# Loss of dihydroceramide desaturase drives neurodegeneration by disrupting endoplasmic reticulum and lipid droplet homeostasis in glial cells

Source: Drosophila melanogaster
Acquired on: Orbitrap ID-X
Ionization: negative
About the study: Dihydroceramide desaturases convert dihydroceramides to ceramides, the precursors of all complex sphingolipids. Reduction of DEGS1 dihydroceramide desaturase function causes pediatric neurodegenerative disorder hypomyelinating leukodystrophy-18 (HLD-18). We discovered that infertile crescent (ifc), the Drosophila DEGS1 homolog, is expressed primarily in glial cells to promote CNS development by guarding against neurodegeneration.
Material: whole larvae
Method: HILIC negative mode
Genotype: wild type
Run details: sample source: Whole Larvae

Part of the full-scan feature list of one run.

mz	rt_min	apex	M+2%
585.079	6.64	1.5e4	-
129.019	6.65	2.8e4	-
71.014	6.65	8.4e4	-
445.018	6.65	6.1e4	-
382.551	6.65	2.4e4	-
156.946	6.65	1.2e4	-
83.014	6.66	1.3e4	-
73.029	6.67	1.6e4	-
302.533	6.68	1.6e5	-
113.024	6.68	1.7e4	-
161.045	6.68	1.7e5	-
101.024	6.68	6.4e4	-
487.101	6.68	1.9e4	-
154.996	6.68	1.2e4	-
71.014	6.70	1.1e5	-
143.035	6.70	2.6e4	-
162.049	6.71	1.5e4	-
93.009	6.71	1.9e5	-
128.035	6.71	1.5e5	-
537.064	6.72	8.5e4	-
96.971	6.72	4.1e4	-
348.043	6.72	2.7e4	-
308.992	6.72	2.7e4	-
114.056	6.73	1.4e5	-
689.159	6.73	6.7e4	-
179.056	6.73	5.8e4	-
275.125	6.73	5.3e4	-
221.067	6.73	4.1e4	-
341.119	6.73	3.9e4	-
303.035	6.73	3.0e4	-
132.020	6.73	1.8e4	-
82.030	6.73	1.7e4	-
253.218	6.73	1.6e4	-
107.050	6.73	1.4e4	-
473.592	6.73	1.2e4	-
173.016	6.74	4.7e4	-
689.155	6.74	3.8e4	-
112.986	6.74	3.5e4	-
133.019	6.74	3.2e4	-
815.712	6.74	2.9e4	-
164.072	6.74	2.9e4	-
879.182	6.74	2.3e4	-
601.139	6.74	1.6e4	-
260.089	6.74	1.3e4	-
93.009	6.74	1.7e5	-
202.069	6.74	1.5e5	-
133.017	6.74	1.2e5	-
898.282	6.75	1.7e4	-
86.801	6.75	1.3e4	-
89.024	6.76	2.0e5	-
128.035	6.76	1.9e5	-
97.041	6.76	4.0e4	-
386.119	6.76	3.8e4	-
259.023	6.76	3.8e4	-
732.217	6.77	4.7e4	-
537.065	6.77	4.2e4	-
146.046	6.77	2.9e4	-
289.037	6.77	2.8e4	-
74.991	6.77	1.8e4	-
645.152	6.77	1.6e4	-
199.171	6.77	1.3e4	-
180.067	6.77	9.5e4	-
904.277	6.77	7.1e4	-
167.021	6.77	6.5e4	-
556.165	6.77	5.2e4	-
136.943	6.77	2.8e4	-
127.051	6.77	1.3e4	-
173.489	6.78	1.3e5	-
202.055	6.78	7.3e4	-
83.025	6.78	5.6e4	-
76.027	6.78	2.2e4	-
111.020	6.78	2.0e4	-
201.658	6.78	1.6e4	-
683.187	6.78	1.6e4	-
140.012	6.79	1.8e5	-
202.058	6.79	1.0e5	-
99.020	6.79	8.3e4	-
201.071	6.79	6.4e4	-
783.209	6.79	3.3e4	-
747.232	6.79	3.1e4	-
388.117	6.79	2.9e4	-
143.108	6.79	2.4e4	-
76.026	6.79	2.2e4	-
903.275	6.79	1.5e5	-
726.232	6.79	1.2e5	-
686.234	6.79	1.0e5	-
202.063	6.79	9.1e4	-
885.788	6.79	7.9e4	-
75.914	6.79	7.3e4	-
925.297	6.79	4.2e4	-
369.122	6.79	2.6e4	-
203.068	6.79	2.4e4	-
705.208	6.79	2.3e4	-
202.057	6.80	1.3e5	-
173.488	6.80	1.3e5	-
202.092	6.80	8.1e4	-
75.916	6.80	7.9e4	-
387.114	6.81	1.3e5	-
201.992	6.81	7.2e4	-
117.019	6.81	5.2e4	-
886.289	6.81	4.9e4	-
76.026	6.81	4.4e4	-
96.978	6.81	2.9e4	-
119.034	6.81	1.2e4	-
675.176	6.82	1.9e5	-
368.119	6.82	1.5e5	-
202.088	6.82	1.3e5	-
202.066	6.82	1.3e5	-
744.251	6.82	8.0e4	-
112.052	6.82	7.0e4	-
85.277	6.82	5.7e4	-
85.278	6.82	5.7e4	-
825.249	6.82	4.2e4	-
121.041	6.82	3.5e4	-
141.021	6.82	3.4e4	-
904.778	6.82	3.2e4	-
378.088	6.82	3.0e4	-
253.218	6.82	2.4e4	-
116.025	6.82	2.2e4	-
201.658	6.82	1.4e4	-
344.116	6.83	9.2e4	-
924.796	6.83	5.8e4	-
155.002	6.83	2.2e4	-
202.502	6.83	2.0e4	-
94.982	6.84	2.2e4	-
732.718	6.84	2.0e4	-
75.915	6.84	1.5e5	-
885.286	6.84	1.0e5	-
746.230	6.84	8.0e4	-
202.090	6.84	7.3e4	-
341.121	6.85	1.9e5	-
824.246	6.85	1.4e5	-
379.082	6.85	5.7e4	-
334.063	6.85	5.4e4	-
125.900	6.85	2.6e4	-
202.086	6.86	1.9e5	-
341.125	6.86	1.0e5	-
719.204	6.86	4.3e4	-
102.056	6.86	2.5e4	-
76.970	6.87	7.8e4	-
135.945	6.87	1.8e4	-
89.024	6.87	1.6e5	-
130.087	6.87	1.2e5	-
143.035	6.87	1.8e4	-
128.035	6.88	1.9e5	-
179.056	6.88	1.1e5	-
125.024	6.88	2.1e4	-
157.123	6.88	2.1e4	-
229.012	6.88	1.9e4	-
74.991	6.88	1.8e4	-
114.936	6.88	1.5e4	-
95.980	6.89	4.6e4	-
753.738	6.89	4.2e4	-
133.017	6.89	3.8e4	-
886.792	6.89	2.2e4	-
136.943	6.89	2.0e4	-
664.162	6.89	2.1e4	-
114.056	6.90	1.6e5	-
109.041	6.90	1.4e4	-
91.022	6.91	1.4e5	-
91.030	6.91	4.8e4	-
123.902	6.91	4.7e4	-
116.072	6.91	4.4e4	-
97.041	6.91	3.9e4	-
135.045	6.91	3.4e4	-
732.217	6.91	2.8e4	-
964.336	6.91	2.4e4	-
976.463	6.91	2.2e4	-
157.052	6.91	2.1e4	-
202.107	6.91	1.6e4	-
178.051	6.92	1.8e5	-
622.221	6.92	9.4e4	-
322.045	6.92	6.4e4	-
363.090	6.92	6.4e4	-
101.024	6.92	3.1e4	-
138.031	6.92	1.3e4	-
128.035	6.92	1.9e5	-
145.062	6.93	6.6e4	-
76.970	6.93	5.0e4	-
146.046	6.93	4.7e4	-
129.019	6.93	3.9e4	-
171.006	6.93	3.9e4	-
131.046	6.93	2.1e4	-
98.025	6.94	4.6e4	-
173.489	6.94	4.0e4	-
782.209	6.94	2.0e4	-
133.018	6.94	1.6e4	-
115.004	6.94	1.6e5	-
141.021	6.94	3.7e4	-
128.035	6.95	1.9e5	-
115.004	6.96	1.4e5	-
90.010	6.96	3.1e4	-
745.228	6.96	2.5e4	-
976.242	6.96	2.5e4	-
178.072	6.96	1.7e4	-
258.039	6.97	4.2e4	-
281.107	6.97	3.5e4	-
202.071	6.97	4.6e4	-
930.206	6.97	1.2e4	-
99.020	6.98	7.0e4	-
112.052	6.98	7.0e4	-
976.576	6.99	2.1e4	-
769.144	6.99	1.3e4	-
88.040	7.00	2.0e5	-
943.256	7.00	1.6e4	-
134.047	7.00	4.1e4	-
601.139	7.01	1.6e5	6
78.959	7.01	1.2e5	-
768.138	7.01	5.0e4	-
346.055	7.01	4.8e4	-
684.229	7.01	3.9e4	-
96.977	7.01	1.9e4	-
290.968	7.01	1.2e4	-
128.035	7.02	1.9e5	-
91.022	7.02	1.3e5	-
130.087	7.02	8.6e4	-
99.020	7.02	7.0e4	-
421.075	7.02	6.4e4	-
98.025	7.02	4.1e4	-
157.052	7.02	2.1e4	-
189.052	7.02	1.6e4	-
686.052	7.02	1.4e4	-
93.001	7.03	2.8e4	-
212.507	7.03	1.4e4	-
168.991	7.03	1.2e4	-
134.047	7.04	4.5e4	-
768.140	7.04	3.3e4	-
145.062	7.04	1.4e4	-
519.053	7.05	3.3e4	-
241.012	7.05	1.2e4	-
202.071	7.06	2.3e4	-
117.020	7.07	2.8e4	-
945.927	7.08	1.2e4	-
683.225	7.08	8.6e4	-
112.052	7.08	6.9e4	-
128.035	7.09	1.8e5	-
261.038	7.09	2.1e4	-
202.069	7.09	2.0e4	-
157.052	7.12	2.0e4	-
202.072	7.12	1.7e4	-
602.142	7.12	1.4e4	-
74.025	7.13	4.6e4	-
119.025	7.13	3.9e4	-
98.025	7.13	3.8e4	-
101.024	7.13	2.2e4	-
116.929	7.13	1.7e4	-
161.046	7.15	1.2e5	-
93.001	7.15	2.6e4	-
101.024	7.16	2.7e4	-
631.150	7.17	1.7e4	-
85.030	7.17	2.8e4	-
130.087	7.18	8.0e4	-
631.150	7.18	2.1e4	-
601.140	7.20	3.9e4	-
259.031	7.20	1.4e4	-
91.030	7.21	3.4e4	-
90.010	7.21	3.1e4	-
96.970	7.22	1.8e5	-
129.019	7.22	1.4e5	-
130.087	7.22	8.4e4	-
85.030	7.22	3.9e4	-
199.002	7.22	3.3e4	-
175.036	7.22	2.2e4	-
157.052	7.22	2.1e4	-
111.009	7.22	4.2e4	-
549.065	7.22	4.0e4	8
445.053	7.23	1.0e5	3
519.053	7.23	6.9e4	-
549.063	7.23	4.6e4	7
763.194	7.23	1.7e4	-
96.970	7.24	1.7e5	-
101.024	7.24	2.6e4	-
132.030	7.24	1.4e4	-
90.010	7.25	3.0e4	-
118.051	7.26	2.4e4	-
96.970	7.27	1.5e5	-
166.054	7.27	2.7e4	-
157.052	7.27	2.1e4	-
274.141	7.27	1.9e4	-
101.024	7.27	2.7e4	-
763.193	7.27	1.4e4	-
112.052	7.28	6.4e4	-
162.049	7.29	1.3e4	-
98.025	7.30	3.8e4	-
221.060	7.30	2.9e4	-
141.021	7.30	2.8e4	-
319.043	7.30	2.6e4	-
526.119	7.30	2.0e4	-
260.125	7.31	1.5e5	-
178.051	7.31	1.3e5	-
565.047	7.31	6.6e4	6
116.929	7.31	2.2e4	-
134.048	7.31	1.8e4	-
288.070	7.31	1.5e4	-
161.046	7.32	1.9e5	-
267.092	7.32	8.8e4	-
93.001	7.32	2.7e4	-
421.075	7.32	1.2e4	-
116.072	7.33	3.0e4	-
101.024	7.33	2.8e4	-
116.035	7.34	3.0e4	-
141.021	7.34	2.7e4	-
770.260	7.34	1.3e4	16
504.167	7.37	3.4e4	-
97.041	7.37	3.2e4	-
141.021	7.37	2.6e4	-
100.986	7.38	2.1e4	-
112.052	7.40	6.6e4	-
98.025	7.40	3.8e4	-
93.001	7.40	2.7e4	-
141.021	7.40	2.7e4	-
135.045	7.41	3.1e4	-
95.980	7.41	2.3e4	-
180.522	7.41	1.7e4	-
98.025	7.43	4.1e4	-
93.001	7.43	2.9e4	-
90.010	7.44	2.5e4	-
271.105	7.45	3.1e4	-
217.119	7.46	9.7e4	-
235.076	7.46	1.9e4	-
134.047	7.47	5.4e4	-
98.956	7.49	1.6e4	-
91.030	7.50	3.4e4	-
96.970	7.51	1.6e5	-
88.040	7.51	1.5e5	-
141.021	7.51	2.4e4	-
520.055	7.53	2.7e4	-
160.962	7.53	1.6e4	-
203.020	7.54	9.9e4	-
135.045	7.54	3.3e4	-
223.001	7.55	1.7e4	-
91.022	7.55	1.4e5	-
541.035	7.55	1.9e4	-
245.093	7.55	1.9e4	-
241.012	7.55	1.6e4	-
279.233	7.55	1.2e4	-
356.989	7.56	1.2e5	-
779.082	7.56	6.1e4	-
135.045	7.56	5.5e4	-
116.072	7.56	4.5e4	-
225.186	7.56	3.9e4	-
256.237	7.56	3.2e4	-
164.072	7.56	2.6e4	-
138.980	7.56	1.8e4	-
199.002	7.57	1.8e5	-
283.264	7.57	1.4e5	-
130.087	7.57	1.1e5	-
201.071	7.57	6.6e4	-
123.902	7.57	5.1e4	-
119.025	7.57	4.8e4	-
168.991	7.57	4.4e4	-
76.970	7.57	4.1e4	-
956.108	7.57	3.6e4	-
157.052	7.57	2.8e4	-
116.935	7.57	1.4e4	-
147.030	7.58	2.0e5	-
202.070	7.58	1.8e5	-
114.056	7.58	1.6e5	-
89.024	7.58	1.5e5	-
99.020	7.58	1.1e5	-
202.090	7.58	9.8e4	-
202.053	7.58	8.1e4	-
173.490	7.58	7.3e4	-
83.025	7.58	7.3e4	-
955.564	7.58	5.7e4	-
425.081	7.58	4.7e4	-
141.021	7.58	4.5e4	-
763.192	7.58	4.5e4	-
601.139	7.58	4.4e4	-
112.986	7.58	4.3e4	-
955.836	7.58	4.1e4	-
90.010	7.58	3.4e4	-
121.041	7.58	3.2e4	-
125.899	7.58	3.0e4	-
132.020	7.58	2.6e4	-
100.986	7.58	2.5e4	-
121.029	7.58	2.4e4	-
146.046	7.58	2.1e4	-
115.004	7.58	2.1e4	-
230.126	7.58	1.8e4	-
113.024	7.58	1.7e4	-
144.020	7.58	1.5e4	-
74.991	7.58	1.5e4	-
202.058	7.58	2.0e5	-
202.063	7.58	1.2e5	-
202.088	7.58	1.1e5	-
780.092	7.58	1.1e5	-
202.099	7.58	9.6e4	-
202.065	7.58	8.1e4	-
358.000	7.58	7.0e4	-
98.025	7.58	4.6e4	-
542.046	7.58	4.5e4	-
281.249	7.58	4.4e4	-
602.149	7.58	4.3e4	-
955.740	7.58	3.9e4	-
125.900	7.58	3.1e4	-
103.040	7.58	2.9e4	-
87.009	7.58	2.7e4	-
154.062	7.58	2.7e4	-
118.051	7.58	2.7e4	-
